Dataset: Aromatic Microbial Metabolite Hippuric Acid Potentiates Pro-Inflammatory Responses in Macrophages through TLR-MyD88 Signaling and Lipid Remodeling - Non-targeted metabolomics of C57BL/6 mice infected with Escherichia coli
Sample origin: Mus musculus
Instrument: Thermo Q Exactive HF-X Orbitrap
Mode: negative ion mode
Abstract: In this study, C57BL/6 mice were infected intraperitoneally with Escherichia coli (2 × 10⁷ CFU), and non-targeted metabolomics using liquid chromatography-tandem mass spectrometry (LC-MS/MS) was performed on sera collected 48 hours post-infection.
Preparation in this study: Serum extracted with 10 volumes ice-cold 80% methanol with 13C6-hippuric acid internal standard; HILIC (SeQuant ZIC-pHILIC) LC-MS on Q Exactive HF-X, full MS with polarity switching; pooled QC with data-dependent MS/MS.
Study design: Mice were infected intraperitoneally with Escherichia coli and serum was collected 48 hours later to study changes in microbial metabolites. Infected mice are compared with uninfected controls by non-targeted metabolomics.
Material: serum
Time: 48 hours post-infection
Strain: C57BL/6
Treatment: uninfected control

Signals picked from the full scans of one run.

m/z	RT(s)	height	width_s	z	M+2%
143.108	9	3.2e6	8	-	-
138.020	10	3.7e6	10	-	-
171.139	10	1.8e6	10	-	-
157.123	11	3.0e6	8	-	-
101.061	12	2.8e6	10	-	-
94.038	12	4.3e5	67	-	-
93.001	14	5.3e5	7	-	-
143.108	16	3.0e6	6	-	-
170.997	16	6.6e5	16	-	-
138.020	19	3.6e6	14	-	-
75.009	19	1.9e6	19	-	-
143.108	20	3.3e6	11	-	-
157.123	20	3.0e6	15	-	-
115.076	20	3.0e6	11	-	-
112.986	20	2.8e6	16	-	-
73.029	20	1.6e6	24	-	-
170.997	22	7.1e5	13	-	-
115.076	24	2.9e6	3	-	-
95.980	25	5.0e5	7	-	-
96.970	26	7.1e5	13	-	-
237.125	27	2.7e6	24	-	-
76.970	28	6.1e5	19	-	-
91.022	29	4.2e6	7	-	-
157.123	29	2.9e6	7	-	-
101.061	29	2.9e6	9	-	-
172.958	29	6.5e5	8	-	-
171.139	30	1.8e6	21	-	-
129.092	30	1.4e6	24	-	-
121.029	33	2.6e6	15	-	-
115.076	35	3.1e6	18	-	-
163.113	35	8.4e5	17	-	-
101.061	36	2.9e6	5	-	-
172.958	36	6.9e5	9	-	-
76.970	37	5.4e5	9	-	-
112.986	40	2.8e6	21	-	-
101.061	40	2.8e6	7	-	-
237.125	40	2.8e6	34	-	-
171.139	40	1.7e6	10	-	-
163.113	40	8.2e5	6	-	-
121.029	41	2.7e6	13	-	-
91.022	43	4.4e6	7	-	-
143.108	43	3.4e6	16	-	-
129.092	43	1.5e6	8	-	-
95.980	43	5.0e5	9	-	-
138.020	44	3.6e6	17	-	-
87.045	44	2.5e6	22	-	-
227.202	44	1.6e6	42	-	-
163.113	44	8.1e5	5	-	-
101.061	45	2.8e6	6	-	-
73.029	45	1.7e6	43	-	-
76.970	45	6.0e5	8	-	-
112.986	48	2.8e6	8	-	-
96.977	48	3.9e5	25	-	-
143.108	49	3.2e6	7	-	-
121.029	49	2.7e6	9	-	-
172.958	49	7.3e5	22	-	-
95.980	49	5.3e5	7	-	-
91.022	50	4.7e6	19	-	-
138.020	50	3.6e6	80	-	-
157.123	50	3.0e6	17	-	-
101.061	50	2.8e6	15	-	-
75.009	50	1.9e6	25	-	-
163.113	50	8.3e5	7	-	-
96.970	50	6.7e5	22	-	-
76.970	50	5.8e5	8	-	-
129.092	51	1.4e6	5	-	-
93.001	53	5.7e5	9	-	-
116.928	56	8.3e5	18	-	-
171.139	57	1.6e6	10	-	-
143.108	58	3.0e6	9	-	-
121.029	58	2.6e6	6	-	-
76.970	60	5.7e5	7	-	-
87.045	64	2.5e6	32	-	-
129.092	64	1.4e6	13	-	-
170.997	64	7.7e5	22	-	-
91.022	67	4.6e6	25	-	-
95.980	67	5.5e5	23	-	-
309.016	69	2.2e6	8	2	-
324.998	69	4.2e5	7	-	-
308.017	70	1.4e6	8	2	-
310.015	70	9.5e5	9	-	-
325.997	70	7.4e5	9	2	-
326.995	70	6.1e5	7	-	-
292.036	70	4.5e5	6	-	-
291.037	70	3.4e5	6	-	-
250.125	70	2.9e5	6	-	-
581.458	72	4.3e5	5	-	-
302.225	73	2.1e6	7	2	-
288.210	73	7.0e5	6	2	-
605.458	73	6.2e5	6	-	-
253.719	73	4.8e5	7	-	-
326.688	73	4.7e5	6	-	-
268.743	73	3.8e5	3	-	-
315.209	73	2.7e5	5	-	-
557.458	74	4.2e6	7	1	-
264.210	74	4.1e6	7	2	-
287.230	74	3.9e6	8	2	-
465.304	74	3.8e6	8	1	-
559.474	74	3.5e6	8	1	-
237.186	74	3.4e6	15	2	-
289.246	74	2.9e6	7	2	-
533.458	74	2.4e6	8	1	-
274.223	74	2.2e6	10	-	-
503.411	74	2.0e6	8	-	-
290.225	74	2.0e6	6	2	-
263.202	74	1.8e6	10	2	-
267.735	74	1.8e6	6	-	-
296.236	74	1.7e6	11	2	-
286.223	74	1.7e6	7	-	-
555.442	74	1.6e6	8	1	-
531.442	74	1.6e6	6	-	-
289.218	74	1.5e6	9	2	-
473.283	74	1.5e6	9	-	-
397.227	74	1.4e6	9	-	-
529.427	74	1.4e6	10	1	-
262.194	74	1.4e6	5	-	-
577.484	74	1.3e6	12	-	-
505.427	74	1.2e6	6	-	-
489.278	74	1.1e6	6	-	-
337.206	74	9.4e5	4	-	-
295.730	74	7.7e5	3	-	-
218.680	74	6.4e5	3	-	-
593.480	74	6.4e5	6	-	-
303.696	74	4.9e5	5	-	-
249.688	74	4.1e5	5	-	-
549.453	74	3.5e5	5	-	-
325.184	75	4.6e6	8	-	-
265.217	75	4.4e6	9	2	-
236.178	75	4.3e6	7	-	-
222.163	75	4.1e6	9	2	-
238.194	75	3.5e6	7	2	-
353.200	75	3.1e6	7	-	-
252.210	75	2.9e6	8	2	-
447.348	75	2.7e6	8	1	-
275.231	75	2.6e6	6	2	-
501.395	75	2.2e6	7	-	-
235.170	75	2.2e6	8	2	-
445.332	75	2.2e6	9	-	-
210.163	75	2.2e6	8	-	-
293.180	75	2.1e6	7	-	-
217.170	75	2.0e6	6	-	-
473.364	75	2.0e6	9	1	-
259.199	75	2.0e6	10	2	-
223.672	75	1.9e6	7	-	-
475.380	75	1.9e6	9	-	-
339.200	75	1.7e6	7	-	-
258.191	75	1.5e6	7	-	-
477.395	75	1.3e6	10	-	-
212.178	75	1.3e6	11	-	-
276.210	75	1.2e6	7	-	-
261.186	75	1.2e6	10	-	-
451.380	75	1.2e6	10	-	-
245.183	75	1.2e6	11	-	-
290.688	75	1.1e6	6	-	-
575.469	75	1.1e6	7	-	-
254.225	75	1.1e6	7	-	-
507.442	75	9.9e5	8	-	-
513.276	75	9.0e5	11	-	-
471.348	75	9.0e5	4	-	-
441.253	75	8.9e5	4	-	-
519.406	75	8.8e5	4	-	-
226.194	75	8.5e5	4	-	-
469.333	75	7.8e5	3	-	-
627.500	75	7.6e5	8	-	-
443.317	75	7.5e5	16	-	-
485.279	75	7.1e5	4	-	-
579.442	75	7.0e5	6	-	-
425.364	75	6.4e5	4	-	-
260.207	76	2.4e6	8	-	-
449.364	76	2.4e6	8	1	-
81.810	76	1.8e6	8	-	-
315.137	76	1.8e6	6	-	-
232.176	76	1.8e6	12	-	-
315.233	76	1.4e6	9	-	-
251.704	76	1.4e6	11	-	-
274.194	76	1.4e6	8	-	-
246.191	76	1.3e6	10	-	-
297.153	76	1.3e6	9	-	-
357.280	76	1.1e6	10	-	-
417.301	76	1.1e6	11	-	-
393.301	76	9.6e5	8	-	-
276.239	76	9.4e5	8	-	-
281.162	76	8.0e5	10	-	-
345.243	77	3.2e6	8	-	-
335.059	77	3.1e6	6	-	-
251.129	77	2.8e6	12	-	-
239.202	77	2.7e6	11	-	-
885.552	77	2.5e6	8	1	-
344.154	77	2.5e6	9	-	-
355.264	77	2.4e6	10	-	-
233.184	77	2.3e6	9	-	-
81.809	77	2.0e6	7	-	-
70.564	77	1.9e6	10	-	-
268.205	77	1.9e6	12	-	-
70.817	77	1.8e6	9	-	-
535.474	77	1.8e6	11	-	-
419.317	77	1.7e6	8	-	-
297.280	77	1.7e6	8	-	-
325.217	77	1.7e6	10	-	-
349.275	77	1.4e6	9	-	-
311.295	77	1.4e6	10	-	-
421.333	77	1.2e6	15	-	-
583.257	77	1.1e6	8	-	-
75.810	77	9.8e5	10	-	-
507.273	77	9.8e5	8	-	-
509.458	77	9.3e5	4	-	-
463.343	77	9.0e5	12	-	-
467.374	77	8.9e5	7	-	-
363.181	77	6.4e5	21	-	-
275.202	78	4.0e6	9	1	-
249.186	78	4.0e6	10	-	-
321.243	78	3.0e6	8	-	-
70.564	78	2.4e6	10	-	-
209.155	78	2.2e6	15	-	-
561.489	78	1.9e6	10	-	-
70.060	78	1.8e6	9	-	-
70.817	78	1.8e6	9	-	-
563.505	78	1.7e6	6	-	-
282.243	78	1.7e6	9	-	-
208.147	78	1.6e6	8	-	-
537.489	78	1.4e6	6	-	-
282.627	78	1.1e6	9	-	-
261.215	78	1.1e6	15	-	-
75.809	78	1.1e6	10	-	-
254.050	78	1.0e6	6	-	-
70.061	78	9.7e5	10	-	-
66.943	78	9.5e5	7	-	-
69.306	78	9.4e5	7	-	-
280.596	78	9.2e5	11	-	-
231.670	78	8.9e5	11	-	-
277.880	78	8.7e5	9	-	-
234.191	78	8.4e5	10	-	-
69.305	78	8.2e5	10	-	-
230.160	78	7.8e5	7	-	-
179.108	78	5.7e5	9	-	-
79.808	78	5.5e5	9	-	-
221.155	79	2.2e6	10	-	-
196.147	79	1.7e6	11	-	-
247.171	79	1.5e6	11	-	-
231.168	79	1.4e6	15	-	-
327.254	79	1.2e6	9	-	-
279.880	79	1.2e6	8	-	-
447.135	79	1.1e6	10	-	-
70.061	79	1.1e6	10	-	-
256.424	79	9.9e5	8	-	-
182.131	79	8.5e5	7	-	-
446.336	79	8.4e5	10	-	-
207.139	79	8.3e5	7	-	-
195.139	81	4.4e6	6	-	-
211.170	81	3.8e6	9	-	-
293.175	81	2.8e6	6	-	-
270.207	81	1.8e6	8	-	-
293.212	81	1.3e6	13	-	-
265.145	81	1.1e6	7	-	-
361.239	81	9.6e5	6	-	-
347.259	81	8.1e5	12	-	-
341.270	81	7.6e5	16	-	-
239.165	82	4.6e6	9	1	-
213.186	82	3.0e6	8	-	-
299.259	82	2.7e6	11	-	-
269.213	82	2.4e6	11	-	-
209.118	82	2.3e6	6	-	-
213.150	82	1.8e6	10	-	-
240.161	82	1.7e6	4	-	-
215.165	82	1.2e6	8	-	-
201.023	82	1.2e6	4	-	-
185.155	82	9.3e5	11	-	-
279.272	82	8.2e5	11	-	-
363.254	82	8.1e5	4	-	-
263.165	82	6.6e5	11	-	-
254.176	82	5.7e5	13	-	-
347.210	83	4.0e6	6	2	-
171.139	83	3.9e6	18	-	-
335.223	83	1.7e6	16	-	-
697.292	83	1.4e6	6	-	-
243.197	83	1.3e6	11	-	-
429.301	83	1.2e6	15	-	-
163.113	83	1.1e6	42	-	-
255.198	83	1.1e6	10	-	-
266.140	83	7.9e5	6	-	-
250.145	83	7.3e5	9	-	-
325.239	83	7.1e5	9	-	-
315.254	83	6.7e5	10	-	-
288.740	83	6.6e5	4	-	-
496.274	83	6.5e5	7	-	-
393.192	83	6.5e5	18	-	-
431.317	83	5.7e5	20	-	-
236.680	83	5.2e5	6	-	-
135.971	83	4.8e5	25	-	-
183.139	84	3.0e6	9	-	-
187.134	84	2.7e6	7	-	-
169.123	84	2.4e6	9	-	-
313.238	84	1.9e6	16	-	-
377.161	84	1.5e6	8	-	-
179.091	84	1.2e6	9	-	-
157.087	84	9.5e5	10	-	-
167.108	84	8.3e5	12	-	-
313.079	84	6.4e5	15	-	-
499.293	84	5.9e5	10	-	-
207.103	84	5.7e5	11	-	-
217.152	84	4.8e5	9	-	-
289.218	84	4.7e5	8	-	-
157.123	85	4.2e6	30	-	-
291.196	85	3.7e6	16	1	-
349.238	85	1.7e6	13	1	-
221.082	85	1.2e6	8	-	-
156.115	85	1.1e6	11	-	-
297.047	85	1.1e6	12	-	-
455.317	85	7.3e5	12	-	-
359.187	85	6.2e5	12	-	-
284.258	85	6.1e5	8	-	-
218.178	85	5.6e5	13	-	-
168.115	85	4.8e5	6	-	-
247.199	85	4.4e5	15	-	-
166.040	85	3.9e5	13	-	-
155.108	86	3.8e6	4	2	-
165.092	86	6.7e5	7	-	-
893.576	86	5.2e5	8	-	-
149.009	86	4.9e5	23	-	-
210.664	86	3.8e5	4	-	-
311.223	87	2.6e6	11	1	-
498.290	87	2.1e6	16	-	-
327.219	87	4.2e5	11	-	-
162.115	87	4.0e5	12	-	-
299.223	87	3.4e5	16	-	-
98.967	87	2.8e5	18	-	-
143.108	88	4.0e6	110	-	-
842.557	88	2.9e6	19	-	-
819.561	88	2.8e6	18	-	-
389.270	88	2.0e6	17	1	-
279.124	88	1.8e6	11	-	-
200.129	88	1.4e6	11	-	-
363.218	88	1.2e6	16	1	-
845.576	88	9.6e5	18	-	-
224.028	88	6.9e5	13	-	-
816.541	88	6.1e5	13	-	-
375.291	88	3.7e5	13	-	-
241.145	88	3.3e5	20	-	-
177.092	88	3.0e5	11	-	-
866.557	90	2.5e6	16	1	-
240.059	90	1.2e6	12	-	-
257.176	90	6.8e5	11	-	-
211.134	90	6.4e5	15	-	-
430.305	90	4.5e5	8	-	-
213.015	90	4.4e5	36	-	-
301.166	90	4.3e5	15	-	-
269.139	90	4.2e5	9	-	-
149.108	90	3.6e5	18	-	-
297.153	90	3.4e5	19	-	-
281.335	90	2.6e5	6	-	-
471.348	90	2.6e5	8	-	-
185.118	91	1.3e6	18	-	-
361.202	91	1.2e6	17	-	-
870.588	91	8.4e5	18	1	-
139.023	91	2.6e5	26	-	-
457.333	92	1.6e6	18	1	-
154.100	92	1.3e6	15	-	-
159.103	92	1.0e6	16	-	-
309.207	92	8.7e5	17	-	-
544.268	92	7.6e5	12	-	-
595.289	92	7.1e5	18	1	-
568.268	92	7.0e5	18	-	-
369.228	92	6.0e5	12	-	-
225.025	92	5.1e5	9	-	-
621.306	92	4.6e5	13	-	-
310.210	92	3.6e5	7	-	-
172.142	92	2.9e5	7	-	-
844.573	93	2.0e6	17	-	-
846.589	93	1.7e6	19	1	-
322.047	93	1.6e6	17	-	-
843.560	93	1.5e6	19	-	-
820.569	93	9.6e5	17	1	-
512.269	93	9.3e5	20	-	-
297.207	93	6.5e5	7	-	-
471.312	93	5.5e5	32	-	-
869.576	93	5.3e5	9	-	-
526.295	93	4.9e5	20	-	-
242.176	93	4.1e5	9	-	-
445.296	93	2.7e5	9	-	-
91.022	94	4.1e6	11	-	-
165.041	94	3.3e6	15	-	-
698.487	94	5.2e5	17	-	-
433.332	94	5.1e5	11	-	-
761.547	94	3.6e5	11	-	-
621.294	94	3.5e5	10	-	-
583.257	94	3.1e5	12	-	-
129.056	95	4.7e6	3	-	-
697.482	95	6.5e5	17	-	-
323.040	95	6.0e5	17	-	-
225.113	95	4.4e5	17	-	-
157.123	96	3.3e6	130	-	-
188.007	96	5.0e5	17	-	-
167.038	96	3.8e5	15	-	-
265.108	96	3.0e5	17	-	-
205.160	97	9.4e5	20	-	-
148.100	97	6.2e5	20	-	-
255.160	97	4.6e5	17	-	-
167.058	97	3.3e5	16	-	-
142.100	98	1.6e6	18	-	-
107.050	98	1.2e6	17	-	-
